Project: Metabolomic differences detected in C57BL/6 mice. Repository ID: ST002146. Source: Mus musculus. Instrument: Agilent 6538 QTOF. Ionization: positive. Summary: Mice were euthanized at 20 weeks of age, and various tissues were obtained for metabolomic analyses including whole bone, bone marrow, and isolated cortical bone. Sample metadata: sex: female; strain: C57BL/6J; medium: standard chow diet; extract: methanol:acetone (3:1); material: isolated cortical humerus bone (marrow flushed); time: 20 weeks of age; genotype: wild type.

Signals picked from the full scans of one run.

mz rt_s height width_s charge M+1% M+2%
454.164 268 4.0e3 30 - - -
401.957 268 2.1e3 18 - - -
742.003 268 2.0e3 7 2 77 -
392.909 268 1.8e3 15 - - -
334.949 268 1.8e3 25 - - -
521.927 268 1.8e3 16 - - -
450.259 268 1.6e3 14 - - -
448.866 268 1.3e3 15 - - -
229.939 268 1.2e3 15 - - -
691.884 268 1.1e3 8 - - -
480.247 270 3.4e3 14 - - -
508.303 270 2.9e3 14 - - -
393.323 270 2.4e3 7 2 50 -
270.935 270 2.2e3 15 - - -
328.891 270 2.1e3 19 - - -
692.369 270 1.9e3 16 - - -
268.262 270 1.5e3 8 - - -
331.204 270 1.3e3 41 - - -
732.927 270 1.3e3 11 - - -
203.135 270 1.1e3 19 - - -
685.377 271 2.9e3 10 - - -
432.896 271 2.2e3 12 - - -
369.265 271 1.8e3 19 - - -
338.247 271 1.3e3 7 - - -
360.998 271 1.3e3 19 - - -
684.376 272 6.2e3 14 2 89 -
716.450 272 4.0e3 11 2 89 -
724.441 272 3.9e3 7 2 64 -
457.231 272 3.5e3 10 2 45 -
303.868 272 2.3e3 26 - - -
713.976 272 2.2e3 11 - - -
343.854 272 1.7e3 14 - - -
681.904 272 1.5e3 18 - - -
597.268 272 1.4e3 10 - - -
361.825 272 1.3e3 7 - - -
891.462 272 1.3e3 5 - - -
211.047 272 1.0e3 5 - - -
372.869 272 1.0e3 11 - - -
107.045 274 4.4e3 5 - - -
227.939 274 2.6e3 25 - - -
287.896 274 2.6e3 20 - - -
683.403 274 1.9e3 12 2 97 -
116.887 274 1.2e3 11 - - -
370.871 274 1.1e3 19 - - -
585.369 275 5.9e3 7 1 43 -
217.103 275 5.1e3 37 - - -
673.917 275 3.9e3 15 - - -
129.098 275 3.4e3 8 - - -
687.929 275 2.5e3 11 - - -
764.520 275 2.3e3 12 - - -
312.919 275 2.3e3 19 - - -
301.870 275 2.2e3 25 - - -
345.857 275 1.8e3 10 - - -
370.877 275 1.3e3 14 - - -
144.977 275 1.1e3 34 - - -
338.216 275 1.0e3 8 - - -
682.394 277 4.9e3 11 2 72 -
285.900 277 4.0e3 16 - - -
599.378 277 3.6e3 11 - - -
441.323 277 2.8e3 10 - - -
175.118 277 1.9e3 53 - - -
538.261 277 1.3e3 7 - - -
189.134 277 1.2e3 11 - - -
365.100 278 5.5e3 40 - - -
674.911 278 5.2e3 8 - - -
768.487 278 4.7e3 11 1 49 22
169.168 278 4.3e3 76 - - -
114.088 278 2.9e3 26 - - -
156.135 278 2.9e3 14 - - -
671.923 278 2.6e3 7 2 73 -
509.315 278 2.5e3 10 3 112 -
388.845 278 1.4e3 12 - - -
262.129 278 1.3e3 11 - - -
686.443 278 1.3e3 8 - - -
168.156 278 1.1e3 25 - - -
214.222 279 4.4e3 8 - - -
760.467 279 4.1e3 11 2 95 -
373.205 279 3.6e3 7 - - -
750.002 279 3.1e3 12 2 108 -
764.020 279 2.2e3 11 - - -
349.176 279 2.2e3 14 - - -
104.958 279 1.9e3 30 - - -
213.139 279 1.8e3 35 - - -
312.913 279 1.6e3 10 - - -
359.829 279 1.5e3 18 - - -
274.271 279 1.4e3 15 - - -
329.232 279 1.4e3 22 - - -
521.331 281 5.9e3 11 1 29 41
103.127 281 5.3e3 40 - - -
307.254 281 4.7e3 10 - - -
671.932 281 3.2e3 12 2 59 -
356.223 281 2.6e3 11 - - -
144.137 281 1.7e3 19 - - -
272.787 281 1.5e3 11 - - -
193.159 281 1.5e3 23 - - -
705.415 281 1.5e3 11 2 97 -
149.110 281 1.4e3 46 - - -
803.369 281 1.3e3 5 - - -
442.295 282 5.4e3 8 1 26 -
283.066 282 2.5e3 11 - - -
297.811 282 2.4e3 35 - - -
371.159 282 2.0e3 34 - - -
709.940 282 1.9e3 10 2 89 -
746.947 282 1.6e3 12 - - -
153.116 282 1.5e3 14 - - -
143.149 282 1.5e3 5 - - -
533.254 282 1.4e3 19 - - -
116.102 283 4.3e3 20 - - -
201.226 283 4.0e3 10 - - -
158.114 283 3.4e3 19 - - -
198.125 283 3.1e3 35 - - -
272.793 283 1.8e3 14 - - -
161.101 283 1.6e3 20 - - -
415.725 283 1.6e3 54 - - -
289.155 283 1.5e3 14 - - -
499.971 283 1.3e3 10 3 111 -
339.797 283 1.3e3 80 - - -
738.465 285 5.2e3 11 2 81 -
173.199 285 4.7e3 16 - - -
208.147 285 3.2e3 14 - - -
188.069 285 1.9e3 14 - - -
206.890 285 1.2e3 22 - - -
748.516 286 5.6e3 10 1 43 -
706.395 286 3.4e3 12 2 59 -
752.547 286 2.8e3 10 - - -
695.924 286 2.4e3 20 - - -
299.807 286 2.1e3 35 - - -
747.499 286 1.5e3 8 - - -
776.548 286 1.4e3 15 - - -
153.120 286 1.4e3 11 - - -
811.502 286 1.2e3 14 - - -
413.728 286 1.2e3 5 - - -
187.950 286 1.0e3 16 - - -
750.535 287 3.9e3 11 1 43 -
180.899 287 3.1e3 68 - - -
479.241 287 2.9e3 11 - - -
192.020 287 2.8e3 18 - - -
198.860 287 2.0e3 14 - - -
836.509 287 1.7e3 16 - - -
161.106 287 1.7e3 14 - - -
399.750 287 1.5e3 10 - - -
160.132 287 1.3e3 18 - - -
531.641 287 1.2e3 63 - - -
251.148 287 1.2e3 40 - - -
217.097 289 4.2e3 18 - - -
786.494 289 4.0e3 10 1 53 -
814.527 289 3.6e3 10 1 53 33
791.535 289 3.2e3 5 - - -
772.522 289 3.2e3 12 1 57 -
489.290 289 3.2e3 25 - - -
145.166 289 2.4e3 30 - - -
483.361 289 2.3e3 8 - - -
157.105 289 1.8e3 18 - - -
465.350 289 1.7e3 16 - - -
447.283 289 1.7e3 31 - - -
786.036 289 1.4e3 8 - - -
339.284 289 1.0e3 14 - - -
768.544 290 5.2e3 10 1 60 -
766.531 290 4.9e3 14 1 56 -
788.514 290 4.0e3 14 - - -
740.517 290 3.8e3 10 - - -
810.492 290 1.9e3 16 - - -
483.239 290 1.4e3 26 - - -
727.430 290 1.1e3 7 - - -
349.182 290 1.0e3 8 - - -
424.772 290 1.0e3 18 - - -
812.513 292 5.7e3 14 1 40 -
415.201 292 3.8e3 10 - - -
782.481 292 3.7e3 11 2 85 -
271.960 292 3.1e3 29 - - -
523.995 292 3.0e3 8 3 87 -
762.492 292 3.0e3 12 1 54 -
487.276 292 2.1e3 19 - - -
704.409 292 1.9e3 10 2 102 -
449.293 292 1.4e3 23 - - -
289.119 292 1.2e3 38 - - -
802.472 292 1.1e3 8 - - -
529.646 292 1.0e3 8 - - -
345.857 292 1.0e3 5 - - -
461.263 293 5.9e3 30 1 30 -
696.420 293 5.1e3 10 2 67 -
784.476 293 4.4e3 10 1 39 -
530.343 293 1.5e3 14 - - -
287.932 293 1.5e3 14 - - -
773.015 293 1.1e3 8 - - -
700.519 293 1.1e3 8 - - -
366.816 293 1.1e3 16 - - -
126.089 294 5.4e3 79 - - -
395.222 294 2.6e3 7 - - -
728.406 294 2.2e3 10 2 69 -
514.651 294 2.1e3 7 - - -
245.133 294 2.0e3 30 - - -
229.976 294 1.9e3 31 - - -
744.545 294 1.6e3 8 - - -
388.708 294 1.3e3 65 - - -
707.958 294 1.3e3 5 - - -
225.875 294 1.2e3 40 - - -
357.768 294 1.1e3 25 - - -
852.498 294 1.0e3 8 - - -
760.477 296 4.8e3 10 2 67 -
421.267 296 2.0e3 18 - - -
153.116 296 1.8e3 8 - - -
367.116 296 1.7e3 44 - - -
184.108 296 1.3e3 16 - - -
337.270 296 1.2e3 16 - - -
731.958 296 1.2e3 5 - - -
720.421 297 5.6e3 11 2 71 -
165.922 297 1.8e3 23 - - -
274.271 297 1.6e3 14 - - -
717.940 297 1.5e3 7 - - -
188.122 297 1.4e3 10 - - -
473.684 297 1.2e3 56 - - -
180.147 297 1.2e3 8 - - -
488.290 298 2.3e3 34 - - -
721.420 298 1.8e3 7 - - -
257.242 298 1.1e3 10 - - -
189.134 300 1.3e3 20 - - -
416.207 300 1.1e3 20 - - -
156.135 300 1.1e3 12 - - -
455.715 300 1.1e3 20 - - -
796.503 301 4.7e3 11 2 86 -
198.855 301 3.1e3 26 - - -
281.839 301 2.9e3 89 - - -
797.505 301 2.3e3 8 - - -
794.022 301 1.8e3 15 2 131 -
296.289 301 1.4e3 61 - - -
427.385 301 1.3e3 5 - - -
515.669 301 1.2e3 18 - - -
465.342 301 1.0e3 10 - - -
804.493 302 3.3e3 11 1 55 -
501.255 302 2.3e3 8 2 50 -
200.857 302 1.2e3 30 - - -
119.082 302 1.2e3 22 - - -
718.434 304 2.9e3 7 2 84 -
538.664 304 2.8e3 8 3 71 -
140.899 304 2.2e3 29 - - -
453.164 305 3.0e3 12 - - -
208.147 305 1.3e3 12 - - -
716.450 305 1.3e3 8 - - -
401.748 305 1.3e3 29 - - -
849.434 307 5.9e3 8 1 53 21
856.534 307 5.6e3 10 1 55 27
828.502 307 5.2e3 10 1 45 -
417.237 307 2.9e3 11 - - -
425.748 307 2.5e3 8 - - -
399.353 307 2.0e3 11 - - -
780.012 307 1.4e3 7 - - -
792.543 307 1.3e3 8 - - -
308.853 307 1.1e3 10 - - -
137.962 308 4.5e3 37 - - -
742.932 308 2.6e3 12 - - -
171.182 308 2.5e3 29 - - -
782.491 308 2.4e3 10 - - -
272.793 308 1.8e3 29 - - -
457.707 308 1.7e3 57 - - -
439.761 308 1.7e3 7 - - -
256.261 308 1.4e3 25 - - -
790.478 308 1.3e3 8 - - -
371.320 309 5.5e3 10 - - -
154.021 309 2.8e3 12 - - -
393.302 309 2.2e3 7 - - -
750.411 309 1.4e3 15 - - -
529.654 309 1.3e3 11 - - -
274.790 309 1.3e3 33 - - -
126.969 309 1.2e3 19 - - -
455.707 309 1.1e3 23 - - -
807.455 309 1.1e3 14 - - -
450.658 309 1.0e3 16 - - -
506.619 309 1.0e3 10 - - -
194.112 311 2.9e3 25 - - -
165.985 311 2.7e3 22 - - -
556.298 311 1.7e3 8 - - -
270.792 311 1.6e3 72 - - -
335.904 311 1.4e3 8 - - -
333.906 311 1.4e3 11 - - -
370.737 311 1.2e3 48 - - -
555.281 311 1.1e3 11 - - -
176.002 312 3.7e3 16 - - -
107.070 312 2.8e3 54 - - -
415.201 312 2.1e3 7 - - -
553.341 312 1.9e3 7 3 93 -
102.951 312 1.4e3 14 - - -
808.503 312 1.4e3 18 - - -
830.054 312 1.1e3 7 - - -
168.151 312 1.1e3 15 - - -
475.677 312 1.0e3 33 - - -
818.522 313 3.9e3 8 2 74 -
858.513 313 1.8e3 20 1 68 -
297.164 313 1.5e3 57 - - -
827.001 313 1.1e3 8 - - -
517.661 313 1.1e3 26 - - -
552.261 315 3.0e3 14 - - -
389.264 315 1.8e3 8 - - -
223.878 315 1.6e3 94 - - -
835.515 315 1.4e3 7 - - -
446.665 315 1.3e3 56 - - -
504.625 315 1.2e3 15 - - -
240.230 316 5.5e3 11 - - -
365.273 316 5.4e3 5 - - -
836.532 316 4.1e3 26 1 52 -
554.282 316 3.2e3 14 - - -
508.295 316 2.2e3 12 - - -
381.243 316 1.9e3 10 - - -
816.036 316 1.6e3 11 2 116 -
576.259 316 1.3e3 8 - - -
764.943 316 1.2e3 8 - - -
558.318 316 1.2e3 10 - - -
771.507 316 1.1e3 8 - - -
198.860 317 3.1e3 37 - - -
506.282 317 2.6e3 12 1 49 -
740.451 317 2.3e3 11 - - -
213.139 317 1.5e3 82 - - -
401.748 317 1.5e3 25 - - -
856.528 317 1.2e3 7 - - -
804.503 319 2.6e3 10 - - -
506.275 319 2.4e3 12 - - -
341.794 319 1.7e3 69 - - -
459.710 319 1.6e3 25 - - -
528.262 319 1.3e3 11 - - -
434.685 319 1.3e3 41 - - -
376.727 319 1.0e3 30 - - -
812.533 320 2.8e3 26 1 71 -
399.750 320 2.2e3 48 - - -
834.519 320 2.0e3 19 - - -
200.857 320 1.4e3 33 - - -
810.522 320 1.2e3 11 - - -
780.439 320 1.2e3 25 - - -
208.152 320 1.1e3 7 - - -
543.997 320 1.1e3 8 - - -
388.701 320 1.0e3 12 - - -
254.821 322 5.8e3 61 - - -
447.761 322 4.3e3 7 - - -
872.533 322 4.3e3 8 1 55 -
900.565 322 3.6e3 10 1 44 -
893.461 322 3.2e3 8 1 54 -
461.778 322 3.0e3 8 2 62 -
439.747 322 2.6e3 5 - - -
272.787 322 2.2e3 45 - - -
432.686 322 2.1e3 33 - - -
314.773 322 2.1e3 48 - - -
439.251 322 2.1e3 7 - - -
153.116 322 1.9e3 15 - - -
260.813 322 1.2e3 10 - - -
215.119 322 1.1e3 20 - - -
112.891 323 4.6e3 18 - - -
838.552 323 2.3e3 20 - - -
197.979 323 2.1e3 31 - - -
788.534 323 1.7e3 26 - - -
316.769 323 1.5e3 44 - - -
796.405 323 1.4e3 22 - - -
782.432 323 1.3e3 22 - - -
492.642 323 1.3e3 45 - - -
606.560 323 1.3e3 25 - - -
258.812 324 4.8e3 52 - - -
135.102 324 2.5e3 31 - - -
256.261 324 1.7e3 27 - - -
568.015 324 1.7e3 5 - - -
788.524 324 1.6e3 14 - - -
548.606 324 1.4e3 30 - - -
608.557 324 1.2e3 41 - - -
848.507 324 1.1e3 33 2 81 -
546.604 324 1.0e3 14 - - -
196.860 326 3.9e3 64 - - -
138.904 326 3.3e3 59 - - -
415.208 326 1.9e3 23 - - -
374.732 326 1.8e3 41 - - -
240.235 326 1.7e3 12 - - -
312.777 326 1.7e3 26 - - -
841.030 326 1.6e3 10 2 90 -
227.158 326 1.5e3 37 - - -
448.660 326 1.3e3 56 - - -
798.409 326 1.3e3 26 - - -
397.756 326 1.2e3 45 - - -
533.640 326 1.2e3 54 - - -
268.257 326 1.1e3 25 - - -
372.728 327 2.0e3 26 - - -
490.645 327 1.9e3 38 - - -
488.652 327 1.5e3 52 - - -
800.405 327 1.1e3 31 - - -
372.735 328 2.4e3 50 - - -
213.144 328 1.4e3 15 - - -
558.671 328 1.2e3 8 - - -
260.807 328 1.2e3 16 - - -
506.619 328 1.1e3 19 - - -
283.833 330 3.0e3 93 - - -
475.321 330 2.1e3 11 - - -
430.692 330 2.0e3 52 - - -
545.279 330 1.6e3 10 - - -
193.159 330 1.4e3 8 - - -
165.135 330 1.3e3 40 - - -
517.669 330 1.2e3 22 - - -
789.540 330 1.2e3 18 1 65 -
837.536 330 1.1e3 7 - - -
113.935 330 1.0e3 16 - - -
285.047 330 1.0e3 18 - - -
467.325 331 3.0e3 14 - - -
111.940 331 1.9e3 10 - - -
112.050 331 1.9e3 10 - - -
197.974 331 1.7e3 8 - - -
459.703 331 1.5e3 16 - - -
